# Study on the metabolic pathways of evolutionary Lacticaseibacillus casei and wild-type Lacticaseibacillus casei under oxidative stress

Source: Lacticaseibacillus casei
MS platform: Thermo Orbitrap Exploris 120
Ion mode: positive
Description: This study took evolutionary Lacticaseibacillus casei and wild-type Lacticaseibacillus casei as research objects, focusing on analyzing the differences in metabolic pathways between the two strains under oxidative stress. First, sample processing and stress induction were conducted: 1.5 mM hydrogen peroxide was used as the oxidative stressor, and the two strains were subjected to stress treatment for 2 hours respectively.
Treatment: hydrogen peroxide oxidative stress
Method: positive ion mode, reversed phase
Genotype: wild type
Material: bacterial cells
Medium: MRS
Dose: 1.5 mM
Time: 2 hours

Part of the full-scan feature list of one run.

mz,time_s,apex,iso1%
320.1822,78,2.5e6,22
300.0040,78,2.4e6,-
264.1442,78,3.6e6,-
423.1950,78,2.2e6,-
255.0062,78,2.1e6,-
296.0329,78,9.3e6,12
246.1449,78,6.2e6,-
474.2173,78,4.1e6,28
187.1077,78,2.4e6,-
274.1761,79,1.0e7,12
332.1817,79,8.5e6,12
485.2356,79,4.7e6,-
568.2727,79,4.5e6,28
260.1605,79,3.1e6,19
331.1978,79,2.8e6,-
371.1563,79,2.5e6,22
303.1664,79,1.2e7,12
558.2520,79,3.7e6,28
430.1983,79,3.1e6,38
276.1554,80,6.7e6,14
318.1661,80,4.5e6,15
428.2117,80,3.7e6,-
282.1911,80,3.2e6,15
190.1074,80,1.3e7,10
173.0784,80,4.3e6,7
284.6400,80,2.7e6,-
168.1231,80,2.3e6,-
427.7094,81,8.1e6,-
175.0866,81,2.6e6,-
371.2404,81,2.4e6,20
151.0965,81,9.9e6,7
196.1543,81,2.9e6,11
199.1078,81,2.4e6,-
98.5120,81,1.3e7,-
361.1720,81,3.1e6,21
385.6973,82,4.9e6,30
306.1661,83,5.4e6,13
357.2134,83,5.0e6,16
195.1233,83,3.1e6,19
317.2185,83,2.1e6,19
320.1718,83,4.4e6,-
436.6903,83,2.4e6,-
345.2133,83,2.0e6,15
214.1187,83,1.9e6,-
530.2576,83,2.1e6,-
250.1656,83,1.9e6,-
385.1957,84,1.3e7,-
98.5120,85,1.3e7,-
111.0202,85,4.1e6,-
187.1441,85,3.4e6,17
348.1767,85,2.1e6,16
342.1769,85,1.9e6,37
203.1391,85,5.4e6,9
297.1017,85,1.1e7,13
304.1505,85,6.4e6,15
440.2255,85,5.8e6,-
90.5070,85,3.9e6,-
99.5123,85,3.0e6,-
228.1707,85,2.1e6,13
144.0656,86,2.6e6,-
423.1974,86,2.1e6,25
98.5121,87,1.3e7,-
630.2734,87,2.9e6,-
600.2626,87,2.7e6,28
365.1924,87,2.2e6,18
543.2412,87,7.8e6,25
269.1133,87,2.9e6,13
272.1242,88,4.0e6,26
587.2612,88,5.3e6,-
213.0870,88,1.0e7,12
313.6484,88,4.0e6,-
110.0201,89,9.7e6,-
195.0764,89,2.6e6,12
233.1132,89,2.3e6,11
290.1348,89,9.0e6,13
473.2357,89,8.3e6,27
588.2636,89,4.1e6,28
263.1734,90,2.4e6,32
351.1764,90,2.2e6,17
98.5120,90,1.3e7,-
296.1243,90,2.8e6,15
359.1928,90,2.3e6,-
246.2064,91,3.6e6,15
276.1555,91,3.3e6,13
245.0955,91,4.1e6,12
337.1607,91,2.2e6,16
335.6433,92,3.5e6,30
77.9988,92,1.9e6,-
98.5120,92,1.3e7,-
412.7169,92,2.3e6,-
393.2114,92,2.0e6,39
158.9614,92,1.0e7,-
375.1877,92,3.2e6,17
334.1611,92,3.0e6,-
294.1813,93,2.0e6,15
199.9879,94,1.9e6,-
219.6153,94,1.9e6,25
253.1183,94,4.8e6,15
345.2133,94,4.6e6,16
346.1974,94,4.3e6,11
256.1768,96,8.3e6,13
443.2251,96,3.7e6,24
144.0478,97,2.3e6,-
368.1454,97,1.9e6,16
317.1821,97,5.0e6,11
400.2192,97,3.3e6,21
334.1611,97,3.4e6,-
186.9563,97,5.3e6,-
430.2298,97,2.4e6,25
90.0085,98,2.7e6,-
98.5120,98,1.3e7,-
401.6883,98,3.7e6,37
631.2762,98,2.2e6,33
226.1186,98,2.1e6,-
304.1505,99,4.5e6,14
531.2413,99,1.2e7,24
182.0813,101,1.0e7,9
283.1290,101,5.1e6,12
318.1662,101,2.1e6,18
98.5121,101,1.3e7,-
260.1606,101,2.3e6,15
294.1450,102,4.3e6,-
251.1027,102,2.0e6,17
385.2199,102,2.2e6,20
485.2358,103,4.8e6,26
276.1555,104,4.1e6,10
99.0441,104,4.1e6,6
254.6476,104,2.9e6,26
212.0005,104,2.5e6,9
256.1765,104,2.3e6,12
332.1817,104,1.9e6,-
343.1978,105,3.8e6,19
480.7266,105,2.9e6,38
297.1084,105,2.2e6,-
247.1289,106,7.7e6,11
480.2254,106,6.4e6,17
298.1147,106,2.1e6,12
267.1341,107,2.7e6,15
318.2025,107,2.2e6,18
157.0972,108,4.4e6,8
347.1927,109,9.4e6,16
177.1023,109,1.9e6,-
416.1960,109,3.4e6,-
98.5121,110,1.4e7,-
141.9586,110,6.1e6,4
610.2837,110,2.2e6,34
199.1078,110,4.9e6,10
98.5120,110,1.4e7,-
276.1555,110,4.4e6,13
238.1242,110,1.9e6,29
329.1821,111,6.8e6,15
345.2247,111,2.3e6,16
297.1083,111,1.9e6,-
290.1711,112,5.4e6,-
281.1133,112,3.5e6,-
209.1264,112,2.2e6,20
253.1296,113,5.5e6,-
366.2137,113,4.3e6,-
282.1196,113,2.8e6,12
98.5120,114,1.4e7,-
260.1605,114,8.1e6,12
499.2515,114,2.7e6,23
199.1134,114,2.5e6,18
188.1281,115,2.0e6,13
141.9586,115,6.6e6,3
348.1767,115,3.3e6,13
113.9637,115,3.2e6,-
568.2729,115,2.1e6,30
603.2562,115,1.9e6,34
304.1505,116,1.9e6,-
359.2290,117,4.3e6,15
334.1974,117,1.9e6,19
98.5120,117,1.4e7,-
132.1019,117,7.9e6,-
470.7374,117,6.5e6,7
375.1875,117,1.9e6,-
318.1661,118,4.4e6,14
209.0921,118,3.2e6,14
288.1919,118,8.7e6,15
376.1018,118,4.0e6,15
470.2359,118,1.4e7,14
279.1339,119,1.4e7,15
246.1448,119,6.7e6,11
318.2025,119,3.6e6,-
88.5091,119,2.7e6,-
98.5120,119,1.4e7,-
334.1610,119,3.1e6,16
120.0807,119,1.3e7,-
320.1817,119,7.6e6,14
332.1817,119,6.1e6,12
322.1742,119,3.0e6,48
390.1873,120,5.5e6,18
362.1922,120,2.9e6,28
237.6371,120,2.4e6,22
310.1286,120,1.0e7,17
556.2727,120,2.8e6,-
181.0969,121,3.3e6,-
410.1744,121,1.4e7,20
511.2511,121,7.0e6,26
290.1710,121,4.3e6,17
103.0542,121,9.8e6,9
149.0597,122,9.2e6,9
131.0491,122,8.0e6,-
550.1624,122,3.3e6,-
103.0545,122,9.7e6,9
167.0832,122,5.6e6,-
107.0491,122,4.5e6,10
266.0111,122,3.7e6,-
473.2352,122,3.5e6,26
219.1339,122,3.2e6,-
331.1650,122,2.1e6,-
167.0836,122,5.1e6,-
348.1765,122,3.6e6,17
714.2351,122,2.1e6,-
385.0845,122,2.1e6,-
276.1555,122,2.9e6,-
304.1866,123,3.1e6,-
227.1025,123,2.3e6,11
549.1557,123,2.3e6,-
118.0862,124,8.3e6,-
103.0542,124,4.4e6,-
121.0841,125,6.6e6,-
132.1019,125,6.5e6,-
98.5120,126,1.2e7,-
318.1660,126,4.4e6,-
361.1718,126,2.1e6,-
98.5120,126,1.4e7,-
132.1019,127,6.3e6,-
182.9852,127,7.4e6,-
237.0870,128,9.6e6,12
113.9637,129,2.9e6,-
99.5123,129,2.5e6,-
290.1712,130,4.6e6,15
113.9637,130,2.9e6,-
249.6190,130,2.7e6,22
303.1665,131,2.4e6,16
260.1606,131,2.3e6,-
88.5091,132,2.6e6,-
141.9587,133,6.0e6,-
259.1527,133,2.1e6,-
246.1449,134,5.5e6,13
132.0656,134,1.9e6,7
110.0201,134,9.7e6,-
203.1391,134,2.0e6,11
334.1611,134,4.7e6,14
113.9637,135,3.0e6,-
348.1768,136,5.3e6,13
286.1763,136,3.8e6,16
141.9587,136,6.1e6,-
469.2409,136,2.2e6,-
390.1867,137,2.4e6,17
373.2085,138,2.4e6,-
290.1713,138,2.9e6,-
77.9988,139,2.0e6,-
90.0085,140,2.4e6,-
430.2299,140,3.7e6,-
98.5121,140,1.4e7,-
224.0918,140,3.8e6,13
317.1822,141,1.4e7,14
288.1920,142,4.3e6,14
332.1818,142,4.0e6,12
141.9587,143,5.6e6,-
334.1975,143,3.7e6,17
162.1489,143,2.3e6,9
132.1020,144,4.9e6,-
233.1497,144,2.3e6,12
219.1340,144,4.8e6,11
143.1180,144,4.6e6,7
113.9637,144,2.6e6,-
445.2410,144,2.9e6,21
295.1291,145,7.4e6,19
132.1020,145,4.9e6,-
141.9587,145,5.4e6,-
152.0707,145,2.6e6,10
171.1129,145,2.6e6,13
274.1762,146,3.2e6,12
113.9637,146,2.7e6,-
392.0969,146,1.9e6,14
141.9587,147,5.3e6,-
320.1819,147,4.2e6,14
113.9637,147,2.7e6,-
311.1239,148,3.8e6,16
394.6987,148,5.1e6,43
303.1665,148,2.0e6,16
318.1662,149,6.6e6,13
246.1449,150,2.4e6,-
228.1060,150,2.3e6,10
209.0922,150,4.7e6,11
173.1285,151,2.5e6,18
318.2026,151,2.0e6,15
400.2193,152,6.5e6,20
247.1290,152,8.8e6,11
261.1446,152,3.6e6,13
215.1027,152,2.3e6,11
613.2947,154,1.9e6,31
162.1489,156,5.2e6,10
362.1924,157,3.4e6,17
261.0905,157,3.2e6,-
509.2336,157,2.1e6,45
346.1975,158,2.0e6,14
290.1712,159,7.1e6,14
217.1047,159,7.0e6,8
220.1181,160,5.2e6,11
281.1068,161,2.1e6,13
276.1557,161,2.5e6,12
304.1506,162,3.1e6,13
317.1825,162,2.0e6,-
355.1615,163,2.1e6,-
252.6426,163,2.0e6,-
242.1865,163,1.2e7,11
272.1607,163,4.4e6,10
338.1693,164,7.7e6,33
235.1079,164,1.9e6,17
201.1235,164,5.2e6,11
203.1391,164,3.7e6,10
318.1662,164,2.8e6,17
549.0030,164,1.9e6,-
513.7283,164,3.5e6,56
281.1496,165,3.1e6,15
187.1316,165,6.3e6,18
880.3640,165,4.6e6,82
634.7795,165,3.7e6,67
394.6988,165,3.1e6,45
445.5657,165,2.5e6,76
143.1180,166,6.3e6,9
236.6478,166,2.0e6,-
310.1400,166,3.3e6,12
171.1129,166,3.3e6,10
132.1020,166,6.7e6,-
260.1607,166,6.4e6,12
251.1503,166,3.9e6,12
233.1498,166,5.6e6,10
288.1921,166,2.1e6,23
274.1764,167,2.4e6,13
471.2567,167,2.7e6,22
697.3137,167,2.6e6,-
219.1290,167,7.2e6,25
424.1475,167,6.0e6,44
304.1870,167,2.9e6,16
751.3748,168,6.1e6,37
237.1235,168,2.3e6,14
415.2119,168,1.9e6,56
534.2603,168,1.0e7,46
517.7728,168,4.1e6,54
441.7253,168,3.9e6,37
326.6382,168,3.2e6,36
416.2144,168,3.1e6,19
467.9041,168,2.6e6,60
399.2172,168,2.1e6,42
372.2063,168,6.9e6,39
531.5859,168,2.2e6,75
392.7252,168,6.2e6,36
262.1524,169,1.0e7,43
256.1488,169,5.4e6,33
505.2361,169,3.1e6,48
223.1078,169,9.4e6,13
347.1928,169,7.2e6,17
696.3323,169,7.1e6,30
779.4168,169,2.3e6,42
888.3615,169,2.3e6,103
219.1342,169,2.3e6,-
634.2873,169,2.2e6,-
351.1667,169,2.1e6,-
469.2217,169,2.0e6,57
555.2644,169,1.9e6,60
440.2142,169,9.1e6,46
281.1497,169,5.9e6,14
189.0871,169,4.7e6,9
348.6695,170,1.1e7,35
512.2468,170,1.0e7,50
576.7865,170,5.4e6,71
634.7789,170,2.3e6,22
246.1450,170,8.1e6,11
347.6799,170,4.1e6,37
488.1768,170,3.9e6,49
437.2029,170,3.3e6,21
574.2718,170,2.4e6,62
604.2953,170,1.9e6,-
620.2778,170,4.6e6,28
400.7171,170,2.1e6,-
524.7627,170,3.9e6,-
180.1364,170,2.1e6,-
483.7361,171,1.4e7,52
509.2335,171,5.9e6,54
490.7252,171,5.8e6,51
470.2126,171,3.7e6,32
266.1299,171,3.4e6,24
701.3592,171,3.1e6,35
355.1615,171,2.7e6,-
439.7279,171,2.5e6,31
699.3316,171,2.5e6,36
419.2144,171,8.1e6,42
526.2428,171,4.4e6,-
381.7113,171,4.1e6,51
400.2197,171,7.9e6,18
399.1934,171,5.7e6,36
387.2245,171,2.5e6,-
552.2065,171,2.3e6,56
682.8301,171,1.9e6,-
501.2674,171,1.3e7,23
